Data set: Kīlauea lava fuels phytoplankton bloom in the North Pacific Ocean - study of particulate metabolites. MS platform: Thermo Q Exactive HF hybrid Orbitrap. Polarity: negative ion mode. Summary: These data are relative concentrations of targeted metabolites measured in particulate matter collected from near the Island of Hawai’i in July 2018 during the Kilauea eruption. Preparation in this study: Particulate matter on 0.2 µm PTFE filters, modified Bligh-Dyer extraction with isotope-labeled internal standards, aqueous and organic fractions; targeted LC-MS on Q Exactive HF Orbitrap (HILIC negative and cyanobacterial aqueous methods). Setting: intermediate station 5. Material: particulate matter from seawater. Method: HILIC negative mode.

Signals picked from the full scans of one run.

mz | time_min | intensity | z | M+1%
128.034 | 11.42 | 7.8e4 | - | -
239.113 | 11.42 | 5.8e4 | - | -
175.031 | 11.42 | 5.5e4 | - | -
161.045 | 11.42 | 5.0e4 | - | -
61.027 | 11.44 | 1.4e5 | - | -
168.015 | 11.44 | 1.1e5 | - | -
152.926 | 11.44 | 1.1e5 | - | -
61.017 | 11.44 | 1.1e5 | - | -
98.024 | 11.44 | 5.9e4 | - | -
117.091 | 11.44 | 5.3e4 | - | -
109.040 | 11.46 | 3.0e5 | - | -
60.975 | 11.46 | 7.4e4 | - | -
256.236 | 11.46 | 6.5e4 | - | -
91.029 | 11.47 | 1.7e5 | - | -
61.010 | 11.47 | 1.1e5 | - | -
78.966 | 11.47 | 8.9e4 | - | -
172.957 | 11.49 | 3.1e5 | - | -
237.125 | 11.49 | 1.4e5 | - | -
307.052 | 11.49 | 1.3e5 | - | -
347.033 | 11.49 | 1.0e5 | - | -
327.016 | 11.49 | 7.0e4 | - | -
76.997 | 11.49 | 6.3e4 | - | -
156.996 | 11.49 | 4.8e4 | - | -
186.078 | 11.50 | 7.5e4 | - | -
223.798 | 11.50 | 6.6e4 | - | -
335.048 | 11.50 | 5.8e4 | - | -
134.986 | 11.50 | 4.8e4 | - | -
169.833 | 11.52 | 1.9e5 | - | -
325.019 | 11.52 | 1.9e5 | - | -
171.831 | 11.52 | 1.1e5 | - | -
138.019 | 11.52 | 7.2e4 | - | -
171.138 | 11.52 | 7.0e4 | - | -
289.042 | 11.53 | 3.4e5 | - | -
85.028 | 11.53 | 1.4e5 | - | -
252.884 | 11.53 | 1.1e5 | - | -
84.008 | 11.53 | 8.8e4 | - | -
173.957 | 11.53 | 5.3e4 | - | -
389.062 | 11.53 | 4.9e4 | - | -
280.104 | 11.55 | 1.5e5 | - | -
148.051 | 11.55 | 1.4e5 | - | -
